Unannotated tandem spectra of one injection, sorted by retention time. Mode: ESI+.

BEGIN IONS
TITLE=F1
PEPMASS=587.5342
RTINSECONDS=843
585.4223 999
123.0391 790
209.0754 699
190.9216 690
275.1714 636
175.0085 626
328.9969 626
585.5165 563
531.4909 549
142.9379 536
206.8911 527
285.1338 500
355.1375 500
123.1216 486
311.1520 454
132.9855 450
271.1143 450
277.1754 450
224.1447 436
163.0154 431
255.0874 431
189.9406 413
243.0555 413
329.2451 409
386.9844 395
465.1772 390
159.0390 372
446.3779 372
END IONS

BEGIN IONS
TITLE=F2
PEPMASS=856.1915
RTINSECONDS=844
356.0723 999
357.0669 880
300.0646 588
285.0058 505
355.0679 500
225.0556 459
361.0279 426
430.0851 382
372.1116 377
371.1021 350
358.0681 305
227.0424 289
223.0697 279
299.0746 279
301.0615 273
431.0916 266
362.0177 258
344.8639 240
224.0674 237
373.1012 234
853.5717 234
287.0060 233
169.0503 221
266.9937 215
417.0467 213
283.0443 207
340.0341 207
363.0312 202
END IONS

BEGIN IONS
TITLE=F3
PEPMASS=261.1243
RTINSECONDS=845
136.0859 999
190.0944 923
185.0420 885
191.1624 626
175.1165 607
186.0550 537
244.1441 537
118.0752 518
157.0748 487
233.0010 468
107.0614 455
259.1882 443
228.0958 436
220.1783 430
222.1920 424
END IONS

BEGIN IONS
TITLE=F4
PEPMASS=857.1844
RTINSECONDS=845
855.2048 999
301.0554 80
355.0665 78
216.9279 73
359.0735 65
362.0330 59
158.9612 50
237.1103 50
356.0580 49
139.9283 44
358.0631 43
291.2249 42
226.9465 42
274.8791 42
299.0598 41
855.3853 41
END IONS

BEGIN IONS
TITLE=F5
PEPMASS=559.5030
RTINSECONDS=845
226.9485 999
216.9201 990
158.9622 837
557.4381 542
557.4784 506
424.2807 446
279.1140 420
218.9206 389
251.0340 379
123.0423 375
279.2346 315
299.3097 286
224.0709 277
327.2245 267
180.1137 265
249.1840 258
389.0056 219
515.3234 219
365.1962 212
443.0571 203
309.1593 198
213.0856 191
319.1177 191
445.2551 191
178.1322 184
425.0762 181
408.9750 179
263.1270 177
END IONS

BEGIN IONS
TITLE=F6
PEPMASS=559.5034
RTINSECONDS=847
226.9505 999
216.9193 872
158.9592 606
557.4389 604
424.2786 482
218.9180 381
200.9545 226
120.0783 194
251.0375 187
198.8383 184
381.1219 174
203.0258 169
164.9933 167
175.0938 167
101.0747 155
236.9519 147
252.1329 147
433.1837 147
268.1173 145
423.1123 145
315.1645 143
300.8122 142
515.3342 138
224.9520 135
285.1953 135
356.1500 135
163.0758 133
298.1106 133
END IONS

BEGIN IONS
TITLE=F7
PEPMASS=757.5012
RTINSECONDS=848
226.9483 999
216.9220 502
420.8864 470
691.5184 392
362.9234 291
755.5623 269
175.1304 267
352.8964 234
430.9156 230
218.9237 205
158.9617 183
728.2991 172
361.0318 171
490.9889 171
687.0192 171
424.2768 167
494.2934 156
226.9937 145
233.1825 145
234.9065 145
165.1068 138
437.1950 137
190.0492 134
429.0784 130
519.1550 130
457.9295 124
629.0240 124
258.1636 123
END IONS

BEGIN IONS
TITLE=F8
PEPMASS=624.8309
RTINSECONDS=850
622.0286 999
226.9530 376
158.9643 186
216.9228 176
623.0308 173
540.0045 136
218.9183 53
393.9750 47
END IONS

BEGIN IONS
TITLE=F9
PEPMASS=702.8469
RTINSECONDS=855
226.9500 999
158.9639 216
362.9242 192
430.9141 77
216.9259 66
454.2865 54
140.0696 53
428.2574 46
184.1655 44
610.3506 41
END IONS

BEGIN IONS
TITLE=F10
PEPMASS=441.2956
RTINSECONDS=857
312.1799 999
396.2482 539
382.2379 206
423.3004 184
181.1227 179
168.1131 143
397.2473 132
339.2331 131
298.1689 127
210.1458 114
378.2400 107
284.1849 100
424.3001 99
108.0887 92
103.1227 91
381.2847 86
313.1877 82
296.1167 73
206.1247 68
209.1173 68
403.2725 68
336.2393 66
163.0752 64
311.1948 63
337.2060 63
339.1970 62
146.0890 60
294.2177 60
END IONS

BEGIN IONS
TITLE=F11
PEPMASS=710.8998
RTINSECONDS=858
341.2061 999
212.1635 772
454.2909 666
205.1170 465
184.1702 349
567.3803 219
342.2100 165
455.2941 164
213.1665 117
543.3121 114
600.3644 102
363.1926 96
568.3764 90
201.1223 86
426.2960 83
552.3284 65
427.2142 64
102.0549 62
540.3060 62
599.8499 59
452.2598 57
243.1320 55
594.8536 50
658.3956 47
476.2699 46
300.1944 45
185.1731 44
639.3610 43
END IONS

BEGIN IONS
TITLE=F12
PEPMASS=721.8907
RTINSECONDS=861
718.8995 999
719.4025 982
719.9039 452
710.3972 95
666.3755 94
548.7985 90
602.8456 89
652.3796 85
709.8917 81
666.8803 79
603.3450 70
652.8834 59
549.3013 52
560.3018 51
212.1640 48
667.3773 45
710.8970 44
184.1705 42
END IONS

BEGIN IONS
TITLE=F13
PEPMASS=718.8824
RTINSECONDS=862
709.8939 999
602.8475 994
548.7993 956
666.3763 938
652.3800 684
710.3987 676
603.3499 606
549.2999 554
652.8859 537
666.8799 487
616.8456 464
560.3014 382
675.3862 349
212.1625 346
341.2082 288
617.3452 274
653.3796 272
667.3807 245
675.8871 242
560.8040 215
502.7893 214
710.9020 211
482.2817 194
184.1694 191
549.7979 182
539.7999 175
613.8212 159
546.3070 156
END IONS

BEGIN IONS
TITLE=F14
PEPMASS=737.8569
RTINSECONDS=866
723.3710 999
722.8790 808
708.3688 399
723.8650 345
728.3871 321
729.8608 309
363.1862 299
727.8914 297
725.3937 293
729.3669 275
707.8632 271
565.2808 265
594.3011 263
617.3167 251
536.8494 247
714.3586 247
212.1671 245
593.2987 233
648.8173 233
684.8627 231
484.7562 229
628.8254 229
677.4021 229
700.4170 229
724.8848 229
675.8857 227
654.3289 225
658.1790 221
END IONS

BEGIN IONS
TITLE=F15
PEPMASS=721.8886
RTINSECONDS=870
718.9028 999
719.4028 834
719.9027 485
603.3477 116
709.8965 114
666.3787 100
548.8055 90
652.3777 84
602.8465 83
710.3954 69
212.1649 65
666.8821 62
341.2052 58
560.7963 57
652.8885 57
710.8948 50
549.3051 50
560.3018 46
502.7901 44
END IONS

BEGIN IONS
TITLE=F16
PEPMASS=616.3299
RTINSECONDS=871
313.2723 999
514.2902 253
220.0345 245
188.0910 243
314.2719 200
532.2975 138
140.0707 131
141.1030 112
294.0739 109
206.1060 105
97.1010 98
122.0471 97
452.9015 95
301.2035 89
426.3096 85
580.3301 83
406.3826 82
294.1093 80
488.9019 79
540.0001 77
287.9545 76
311.2505 76
453.0621 76
348.8727 75
443.2293 75
245.1302 74
298.0590 74
464.4902 73
END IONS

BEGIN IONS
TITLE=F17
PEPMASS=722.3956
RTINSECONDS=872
719.4011 999
718.8998 717
719.8997 541
720.4026 145
710.4000 136
548.8002 112
652.3822 97
603.3500 85
549.2988 79
603.8507 70
710.9001 66
666.8749 61
602.8493 57
675.8866 52
666.3729 51
561.3005 49
549.8020 49
560.8080 44
617.3482 43
676.3823 41
652.8859 40
709.9016 40
END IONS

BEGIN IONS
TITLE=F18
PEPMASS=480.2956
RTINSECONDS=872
339.2878 999
340.2844 177
434.1990 151
432.1943 115
308.2949 100
309.2966 97
111.1197 86
232.9889 75
278.8907 71
109.0999 70
344.3092 69
220.0095 68
162.0278 67
157.0592 65
304.9187 65
155.0077 63
281.0126 63
294.8717 61
471.6926 61
250.9372 60
319.1034 60
274.8362 60
202.0411 59
294.1704 59
398.3792 59
242.1469 58
136.1074 57
325.3005 57
END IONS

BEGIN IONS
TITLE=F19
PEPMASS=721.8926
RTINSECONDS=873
718.9002 999
719.4033 750
719.9037 392
666.8826 93
709.8966 70
548.7991 70
710.3999 70
666.3745 69
602.8521 60
652.3806 56
603.3502 50
549.2997 47
652.8776 43
END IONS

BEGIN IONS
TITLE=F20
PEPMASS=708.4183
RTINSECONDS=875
341.2055 999
454.2900 750
212.1660 500
205.1138 295
567.3702 274
213.1619 219
427.2433 133
695.4540 131
622.0333 122
405.2353 116
568.3862 114
594.8494 114
199.1757 113
610.3518 111
438.2697 110
600.3725 110
184.1701 108
581.3655 106
356.2328 97
102.0595 96
500.2957 96
513.3237 92
244.2002 91
258.1547 91
355.2433 91
554.4668 91
480.2538 88
482.2938 85
END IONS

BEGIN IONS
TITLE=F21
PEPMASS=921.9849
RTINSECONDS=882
622.0384 999
644.7040 805
649.2519 703
520.6190 676
749.1724 623
301.1315 532
147.0677 489
816.2756 483
634.2791 467
432.9767 456
695.3083 456
608.5127 451
788.0249 451
169.9525 435
270.1304 435
812.0136 430
703.6867 397
790.5947 392
503.0835 387
696.1971 387
900.7482 387
619.7709 381
695.8014 376
499.8730 365
801.5633 365
386.1103 360
752.2704 360
END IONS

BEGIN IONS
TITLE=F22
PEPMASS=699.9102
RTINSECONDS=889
341.2058 999
212.1660 871
454.2924 764
205.1183 379
567.3796 333
455.2906 169
342.2061 161
568.3784 153
184.1673 141
426.2928 126
515.2787 109
297.1550 106
213.1672 81
610.3464 80
185.1680 79
592.3408 78
599.3713 78
216.1440 73
187.1104 72
243.1382 72
622.0366 70
201.1194 67
351.1969 64
355.2293 63
482.3026 62
215.1385 61
569.3804 61
456.2978 56
END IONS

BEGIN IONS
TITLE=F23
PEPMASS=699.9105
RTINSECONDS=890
341.2079 999
212.1621 617
567.3757 503
454.2875 497
205.1201 418
184.1700 228
300.1911 170
213.1620 140
342.2079 137
455.2917 134
355.2343 129
482.3012 127
426.2957 117
622.0367 105
243.1356 98
568.3781 96
187.1083 94
565.3376 92
696.4360 92
428.2494 87
410.2383 85
480.2530 82
628.3636 76
408.2899 74
479.2591 74
301.1941 74
227.1745 72
456.2460 70
END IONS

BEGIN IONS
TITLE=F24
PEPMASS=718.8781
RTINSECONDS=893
602.8427 999
341.2066 972
666.8908 811
549.2997 779
622.0184 681
616.8445 672
434.3732 654
454.2937 632
546.8149 605
617.3411 587
701.0887 565
675.3810 555
710.3880 538
306.8266 524
505.2870 506
709.8836 502
540.3042 497
645.9302 479
594.3383 470
620.3478 461
710.9062 461
569.3357 452
414.3218 443
539.8010 439
644.0760 439
657.7766 439
618.1895 434
676.8683 412
END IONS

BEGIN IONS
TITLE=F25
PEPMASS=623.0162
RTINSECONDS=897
540.0058 999
477.9883 473
558.0180 311
475.9940 264
393.9706 249
455.9855 221
415.9711 164
331.9532 154
413.9764 126
541.0115 100
289.9431 86
457.9808 77
351.9591 76
329.9551 72
478.9858 61
395.9644 57
373.9673 56
274.9333 49
290.9268 48
269.9402 43
125.9909 43
311.9507 42
333.9464 42
353.9576 41
287.9472 40
352.9420 40
END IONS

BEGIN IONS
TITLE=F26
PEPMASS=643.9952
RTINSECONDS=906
582.0151 999
463.2520 985
602.0212 930
532.3884 841
467.3286 800
582.0736 800
481.0065 732
428.7324 697
375.0323 650
449.2729 629
264.9375 622
335.8813 609
522.8844 588
335.2221 561
417.1367 561
122.0638 547
515.2838 547
518.0203 547
213.0007 520
498.2321 520
559.1249 520
296.0631 513
499.3152 513
383.8964 506
291.9328 500
581.7726 500
152.1670 479
334.3953 465
END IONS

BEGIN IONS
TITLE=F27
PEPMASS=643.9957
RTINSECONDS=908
602.0344 999
554.7117 571
399.8092 530
553.9423 530
127.0836 505
341.9488 489
498.3690 489
580.2766 469
305.1256 459
518.7930 459
435.9818 448
261.0460 439
164.0407 433
178.0551 428
482.7636 428
565.9963 428
544.7709 423
479.1313 418
376.0339 413
505.7059 408
458.8002 392
232.9081 387
288.9500 387
436.8335 382
383.4182 372
459.9686 372
348.9141 367
508.0823 367
END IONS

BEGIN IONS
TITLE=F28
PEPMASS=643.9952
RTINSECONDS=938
602.0229 999
455.9840 345
503.2657 326
376.9142 317
508.0063 315
440.5341 303
505.1852 295
271.0105 287
338.8478 273
593.4050 268
517.9953 257
543.8804 251
449.9064 248
504.7455 246
581.9714 235
368.4004 232
445.9094 226
393.9669 224
639.9982 224
372.6599 221
420.8060 221
435.9825 212
311.9370 207
476.7865 204
543.8419 199
484.7923 196
617.9739 193
352.1423 190
END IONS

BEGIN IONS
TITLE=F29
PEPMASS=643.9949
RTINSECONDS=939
602.0226 999
197.1330 678
519.0161 648
173.0590 593
397.9622 509
367.9185 496
452.4846 478
489.8314 478
517.9122 478
204.0863 472
400.1502 460
448.2686 460
387.8489 448
290.0209 430
509.6921 430
641.1851 424
527.7148 412
513.7986 406
605.7211 406
490.3133 400
END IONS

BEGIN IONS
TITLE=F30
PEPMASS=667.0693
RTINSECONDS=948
622.0298 999
623.0311 151
540.0037 108
END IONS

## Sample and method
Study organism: Colostethus panamansis
Instrument: maXis
Sample: setting: dorsal skin; medium: R2A broth; extract: ethyl acetate
Title: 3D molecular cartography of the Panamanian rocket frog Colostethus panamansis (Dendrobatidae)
